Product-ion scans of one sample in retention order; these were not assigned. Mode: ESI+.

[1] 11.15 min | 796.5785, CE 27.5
peak_list <- data.frame(mz = c(86.0971, 146.9821, 184.0737),
  intensity = c(86, 100, 999))

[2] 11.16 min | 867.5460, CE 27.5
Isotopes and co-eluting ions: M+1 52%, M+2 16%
peak_list <- data.frame(mz = c(86.0972, 146.9821, 162.9560, 577.5201, 599.5021, 626.5211, 723.4946, 782.5682),
  intensity = c(342, 999, 43, 274, 649, 47, 345, 250))

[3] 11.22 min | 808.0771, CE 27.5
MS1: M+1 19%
peak_list <- data.frame(mz = c(86.0972, 95.0862, 146.9821, 184.0738, 207.0398, 599.5024, 603.5360, 625.5179, 649.5179, 650.5214, 749.5106),
  intensity = c(377, 44, 999, 222, 58, 69, 145, 278, 112, 58, 49))

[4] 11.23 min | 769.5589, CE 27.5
peak_list <- data.frame(mz = c(86.0971, 146.9821, 184.0737, 185.0771),
  intensity = c(91, 113, 999, 122))

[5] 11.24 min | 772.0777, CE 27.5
peak_list <- data.frame(mz = c(86.0972, 146.9821, 162.9561, 184.0738, 185.0772),
  intensity = c(89, 45, 41, 999, 107))

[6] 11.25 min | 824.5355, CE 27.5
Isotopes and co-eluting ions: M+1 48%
peak_list <- data.frame(mz = c(86.0972, 146.9821, 162.9561, 184.0738, 207.0398, 441.2384, 551.5048, 573.4868, 697.4792, 756.5526),
  intensity = c(369, 999, 129, 133, 53, 41, 318, 508, 282, 198))

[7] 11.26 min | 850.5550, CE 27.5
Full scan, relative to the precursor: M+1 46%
peak_list <- data.frame(mz = c(86.0971, 146.9821, 207.0396, 577.5203, 599.5022, 723.4946, 782.5684),
  intensity = c(330, 999, 49, 305, 737, 335, 225))

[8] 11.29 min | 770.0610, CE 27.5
peak_list <- data.frame(mz = c(86.0971, 146.9821, 184.0738, 185.0772),
  intensity = c(96, 116, 999, 65))

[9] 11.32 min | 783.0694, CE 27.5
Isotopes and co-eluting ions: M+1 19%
peak_list <- data.frame(mz = c(86.0971, 95.0862, 146.9821, 184.0738, 207.0397, 577.5204, 578.5237, 599.5023, 600.5056, 723.4949),
  intensity = c(321, 49, 999, 229, 41, 159, 56, 267, 96, 49))

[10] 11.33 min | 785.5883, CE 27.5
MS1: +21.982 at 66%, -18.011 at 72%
peak_list <- data.frame(mz = c(86.0972, 146.9821, 184.0738, 185.0772),
  intensity = c(94, 111, 999, 132))

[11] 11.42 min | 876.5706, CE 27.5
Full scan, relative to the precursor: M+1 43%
peak_list <- data.frame(mz = c(86.0971, 146.9821, 207.0396, 603.5360, 625.5179, 749.5103, 808.5840),
  intensity = c(337, 999, 51, 285, 871, 327, 194))

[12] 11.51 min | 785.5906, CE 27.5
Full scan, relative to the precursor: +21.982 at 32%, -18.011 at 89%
peak_list <- data.frame(mz = c(86.0971, 146.9821, 184.0738, 185.0771),
  intensity = c(71, 58, 999, 120))

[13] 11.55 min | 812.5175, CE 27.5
peak_list <- data.frame(mz = c(86.0971, 167.9801, 184.0737, 185.0771, 812.5188),
  intensity = c(61, 43, 999, 93, 120))

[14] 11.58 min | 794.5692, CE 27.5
peak_list <- data.frame(mz = c(86.0971, 184.0737, 653.5513),
  intensity = c(67, 999, 72))

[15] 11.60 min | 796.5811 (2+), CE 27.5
peak_list <- data.frame(mz = c(146.9821, 184.0738, 591.5356, 613.5178, 737.5104),
  intensity = c(228, 999, 65, 160, 67))

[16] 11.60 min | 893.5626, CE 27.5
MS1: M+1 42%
peak_list <- data.frame(mz = c(65.9007, 86.0971, 146.9821, 162.9559, 207.0397, 603.5358, 625.5179, 749.5106, 808.5843),
  intensity = c(86, 337, 999, 44, 64, 271, 985, 420, 295))

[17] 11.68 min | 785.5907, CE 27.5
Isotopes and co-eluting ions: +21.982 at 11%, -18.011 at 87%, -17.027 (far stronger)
peak_list <- data.frame(mz = c(86.0971, 184.0738, 185.0771),
  intensity = c(64, 999, 128))

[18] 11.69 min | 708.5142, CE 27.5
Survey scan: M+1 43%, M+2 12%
peak_list <- data.frame(mz = c(55.0297, 96.9647, 184.0737, 185.0771, 439.2044, 495.2669, 551.3298, 555.3246, 607.3925, 611.3869, 663.4547, 667.4478),
  intensity = c(43, 47, 236, 65, 165, 999, 731, 97, 313, 97, 54, 57))

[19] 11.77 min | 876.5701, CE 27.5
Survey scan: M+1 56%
peak_list <- data.frame(mz = c(86.0971, 146.9821, 603.5360, 625.5178, 749.5099, 808.5831),
  intensity = c(370, 999, 285, 858, 327, 209))

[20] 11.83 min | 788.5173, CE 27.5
peak_list <- data.frame(mz = c(86.0971, 184.0738, 185.0773, 186.0780, 788.5190),
  intensity = c(63, 999, 229, 82, 67))

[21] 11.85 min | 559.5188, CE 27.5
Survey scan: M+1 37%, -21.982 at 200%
peak_list <- data.frame(mz = c(96.9628, 559.5187),
  intensity = c(8, 999))

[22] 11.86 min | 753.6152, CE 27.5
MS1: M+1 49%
peak_list <- data.frame(mz = c(86.0971, 184.0738),
  intensity = c(54, 999))

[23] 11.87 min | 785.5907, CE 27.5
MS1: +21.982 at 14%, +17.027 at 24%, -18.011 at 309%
peak_list <- data.frame(mz = c(86.0971, 184.0738, 185.0771),
  intensity = c(67, 999, 137))

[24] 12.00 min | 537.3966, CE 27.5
peak_list <- data.frame(mz = c(254.2483, 281.2957, 282.2797, 299.3063, 310.3109),
  intensity = c(41, 257, 999, 245, 42))

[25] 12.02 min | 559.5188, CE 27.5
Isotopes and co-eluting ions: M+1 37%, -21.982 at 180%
peak_list <- data.frame(mz = c(96.9633, 559.5186),
  intensity = c(9, 999))

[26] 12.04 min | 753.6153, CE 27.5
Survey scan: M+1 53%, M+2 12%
peak_list <- data.frame(mz = c(86.0972, 184.0738),
  intensity = c(62, 999))

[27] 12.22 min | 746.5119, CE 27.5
peak_list <- data.frame(mz = c(86.0971, 184.0737),
  intensity = c(52, 999))

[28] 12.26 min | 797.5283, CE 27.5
peak_list <- data.frame(mz = c(86.0972, 167.9801, 184.0738, 185.0772, 797.5276),
  intensity = c(65, 74, 999, 100, 239))

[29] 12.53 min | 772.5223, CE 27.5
peak_list <- data.frame(mz = c(86.0971, 184.0737, 772.5239),
  intensity = c(53, 999, 100))

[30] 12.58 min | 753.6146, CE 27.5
peak_list <- data.frame(mz = c(86.0971, 184.0738),
  intensity = c(65, 999))

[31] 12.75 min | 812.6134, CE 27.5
peak_list <- data.frame(mz = c(86.0972, 146.9821, 184.0738, 185.0772),
  intensity = c(70, 45, 999, 100))

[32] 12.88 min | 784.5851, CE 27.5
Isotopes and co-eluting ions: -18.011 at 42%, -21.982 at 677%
peak_list <- data.frame(mz = c(86.0971, 146.9821, 184.0738, 579.5355, 601.5178),
  intensity = c(207, 479, 999, 123, 146))

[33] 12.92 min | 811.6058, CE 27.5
peak_list <- data.frame(mz = c(86.0971, 146.9821, 184.0737),
  intensity = c(83, 82, 999))

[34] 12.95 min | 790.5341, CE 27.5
peak_list <- data.frame(mz = c(86.0971, 184.0738, 185.0772, 186.0780, 790.5349),
  intensity = c(61, 999, 225, 82, 119))

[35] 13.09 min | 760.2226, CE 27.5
peak_list <- data.frame(mz = c(86.0971, 184.0737, 185.0771),
  intensity = c(57, 999, 41))

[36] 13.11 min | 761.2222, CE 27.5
peak_list <- data.frame(mz = c(86.0972, 184.0738, 185.0772),
  intensity = c(60, 999, 148))

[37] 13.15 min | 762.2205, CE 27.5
peak_list <- data.frame(mz = c(86.0971, 184.0738, 185.0771),
  intensity = c(50, 999, 55))

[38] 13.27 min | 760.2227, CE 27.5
peak_list <- data.frame(mz = c(86.0971, 184.0737),
  intensity = c(54, 999))

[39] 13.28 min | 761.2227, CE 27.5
peak_list <- data.frame(mz = c(86.0971, 184.0738, 185.0772),
  intensity = c(55, 999, 133))

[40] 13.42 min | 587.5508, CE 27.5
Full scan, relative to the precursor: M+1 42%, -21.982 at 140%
peak_list <- data.frame(mz = c(96.9642, 587.5502),
  intensity = c(5, 999))

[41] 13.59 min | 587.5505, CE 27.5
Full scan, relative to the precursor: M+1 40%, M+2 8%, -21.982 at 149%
peak_list <- data.frame(mz = c(587.4535, 587.4725, 587.5504, 587.6281, 587.6475),
  intensity = c(7, 5, 999, 5, 7))

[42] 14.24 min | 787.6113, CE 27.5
peak_list <- data.frame(mz = c(86.0971, 184.0737),
  intensity = c(54, 999))

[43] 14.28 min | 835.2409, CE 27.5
peak_list <- data.frame(mz = c(73.0476, 86.0972, 91.0580, 133.1048, 146.9821, 167.0559, 225.0433, 239.0954, 240.0954, 241.0919, 285.0103, 299.0623, 300.0625, 301.0586, 355.0705, 356.0710, 357.0681, 358.0686, 652.6014, 776.5939),
  intensity = c(69, 246, 160, 49, 203, 85, 46, 123, 45, 43, 53, 119, 81, 56, 92, 83, 67, 46, 999, 259))

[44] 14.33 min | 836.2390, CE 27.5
peak_list <- data.frame(mz = c(73.0474, 86.0971, 91.0580, 146.9821, 184.0737, 239.0954, 241.0914, 299.0621, 301.0591, 356.0714, 357.0681, 652.6016, 653.6049, 776.5938, 777.5978),
  intensity = c(41, 359, 101, 391, 71, 65, 41, 59, 60, 41, 73, 904, 999, 156, 267))

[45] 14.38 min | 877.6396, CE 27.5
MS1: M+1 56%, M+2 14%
peak_list <- data.frame(mz = c(86.0972, 146.9821, 184.0738, 626.5859, 750.5786, 809.6520),
  intensity = c(197, 148, 134, 999, 590, 105))

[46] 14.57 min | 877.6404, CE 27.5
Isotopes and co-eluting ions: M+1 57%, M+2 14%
peak_list <- data.frame(mz = c(86.0971, 96.9647, 146.9820, 184.0739, 626.5859, 750.5785, 809.6522),
  intensity = c(222, 67, 147, 125, 999, 528, 117))

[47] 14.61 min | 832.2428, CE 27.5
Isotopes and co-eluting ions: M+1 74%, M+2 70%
peak_list <- data.frame(mz = c(73.0476, 91.0581, 96.9637, 133.1049, 167.0561, 184.0738, 209.1030, 221.0852, 225.0432, 239.0955, 281.0507, 285.0102, 299.0624, 341.1090, 344.9776, 355.0707, 359.0293, 405.0356, 415.0383, 415.1284, 418.9959, 419.0868),
  intensity = c(160, 502, 229, 181, 290, 430, 157, 138, 238, 761, 104, 346, 818, 141, 130, 999, 310, 96, 144, 241, 126, 132))

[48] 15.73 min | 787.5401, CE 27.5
peak_list <- data.frame(mz = c(86.0971, 184.0738, 787.5392),
  intensity = c(51, 999, 109))

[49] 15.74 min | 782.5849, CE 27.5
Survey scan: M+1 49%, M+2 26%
peak_list <- data.frame(mz = c(83.0499, 184.0739, 260.9930, 279.0039, 321.0506),
  intensity = c(82, 168, 999, 45, 624))

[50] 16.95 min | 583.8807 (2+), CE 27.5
peak_list <- data.frame(mz = c(89.0605, 90.9773, 96.9651, 102.0921, 107.9674, 123.1171, 133.0864, 158.9645, 175.9546, 216.1235, 226.9520, 243.9424),
  intensity = c(79, 321, 56, 73, 193, 43, 111, 513, 51, 65, 999, 475))

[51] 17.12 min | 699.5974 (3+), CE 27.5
peak_list <- data.frame(mz = c(147.0480, 149.0450, 159.0112, 167.0558, 209.1029, 216.9231, 221.0846, 225.0436, 226.0436, 226.9517, 239.0955, 240.0950, 281.1424, 295.1035, 299.0622, 300.0630, 357.2827, 369.1229, 370.1245, 426.3676, 429.3041, 440.3818),
  intensity = c(241, 139, 132, 367, 188, 395, 168, 495, 190, 179, 999, 275, 177, 314, 426, 169, 196, 158, 135, 113, 643, 110))

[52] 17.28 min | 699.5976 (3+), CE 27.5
peak_list <- data.frame(mz = c(147.0479, 149.0449, 159.0111, 167.0559, 177.0218, 209.1030, 216.9233, 221.0844, 225.0433, 226.0438, 226.9517, 239.0956, 240.0954, 281.1426, 295.1043, 296.1040, 299.0629, 300.0625, 357.2832, 369.1230, 370.1243, 429.3043),
  intensity = c(231, 137, 130, 311, 158, 142, 377, 192, 674, 183, 144, 924, 289, 156, 261, 135, 336, 185, 166, 117, 161, 999))

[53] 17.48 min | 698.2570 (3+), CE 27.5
peak_list <- data.frame(mz = c(149.0454, 167.0560, 209.1030, 221.0850, 225.0434, 227.0228, 239.0955, 281.1425, 285.1015, 295.1039, 299.0623, 313.1147, 341.1099, 355.1613, 369.1229, 383.3168, 425.3274, 425.3631, 426.1395, 429.1800, 439.3796, 523.4739),
  intensity = c(140, 231, 134, 190, 663, 63, 999, 153, 97, 283, 522, 134, 71, 69, 200, 46, 72, 56, 66, 49, 52, 48))

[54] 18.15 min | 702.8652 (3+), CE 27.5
peak_list <- data.frame(mz = c(158.9644, 226.9520, 294.9402, 362.9270),
  intensity = c(114, 999, 45, 130))

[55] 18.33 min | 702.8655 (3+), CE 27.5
peak_list <- data.frame(mz = c(158.9644, 226.9521, 294.9395, 362.9272),
  intensity = c(132, 999, 57, 167))

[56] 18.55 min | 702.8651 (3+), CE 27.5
peak_list <- data.frame(mz = c(158.9645, 226.9520, 294.9397, 362.9269),
  intensity = c(109, 999, 50, 145))

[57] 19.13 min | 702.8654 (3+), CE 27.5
peak_list <- data.frame(mz = c(158.9646, 226.9521, 294.9397, 362.9271),
  intensity = c(104, 999, 68, 162))

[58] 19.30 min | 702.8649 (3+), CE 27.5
peak_list <- data.frame(mz = c(158.9645, 226.9520, 294.9391, 362.9273),
  intensity = c(136, 999, 56, 132))

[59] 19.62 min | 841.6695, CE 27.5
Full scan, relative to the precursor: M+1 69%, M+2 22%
peak_list <- data.frame(mz = c(71.0864, 75.0197, 90.9774, 95.0864, 96.9636, 102.0363, 184.0737, 195.9834, 257.8057, 336.8600, 351.2011, 371.1919, 385.1553, 391.0621, 451.2505, 463.1209, 466.3230, 469.4697, 485.4604, 512.5300, 585.4521, 741.0266),
  intensity = c(256, 246, 305, 278, 999, 260, 540, 240, 264, 290, 269, 288, 289, 305, 290, 284, 290, 376, 277, 257, 303, 317))

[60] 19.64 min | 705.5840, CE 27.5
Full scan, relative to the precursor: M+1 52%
peak_list <- data.frame(mz = c(96.9642, 279.6972, 327.0792, 453.2189, 453.3029, 544.9563, 686.2321, 705.5840),
  intensity = c(27, 5, 6, 6, 6, 6, 6, 999))

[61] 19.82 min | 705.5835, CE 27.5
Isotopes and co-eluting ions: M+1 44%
peak_list <- data.frame(mz = c(96.9630, 96.9664, 184.0740, 453.3022, 705.5838),
  intensity = c(31, 9, 8, 11, 999))

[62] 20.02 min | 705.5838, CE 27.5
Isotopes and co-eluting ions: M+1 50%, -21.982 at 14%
peak_list <- data.frame(mz = c(70.9849, 86.9879, 89.0604, 90.9773, 96.9645, 180.9674, 184.0738, 199.0939, 235.8491, 252.3127, 327.0796, 357.1480, 441.1595, 511.2732, 568.6797, 624.3468, 705.5842),
  intensity = c(11, 11, 16, 21, 39, 12, 22, 12, 13, 12, 16, 15, 15, 17, 16, 14, 999))

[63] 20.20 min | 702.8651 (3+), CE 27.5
peak_list <- data.frame(mz = c(158.9645, 226.9521, 294.9398, 362.9268),
  intensity = c(132, 999, 45, 142))

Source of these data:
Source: Homo sapiens
Instrument: Thermo Q Exactive Orbitrap
Study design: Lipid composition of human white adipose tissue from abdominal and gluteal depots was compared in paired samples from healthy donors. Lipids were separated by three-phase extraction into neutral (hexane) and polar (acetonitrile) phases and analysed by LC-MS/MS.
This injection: material: adipose tissue; extract: acetonitrile phase (polar lipids); clinical group: healthy; extraction phase: ACN; sample source: Gluteal WAT
Project: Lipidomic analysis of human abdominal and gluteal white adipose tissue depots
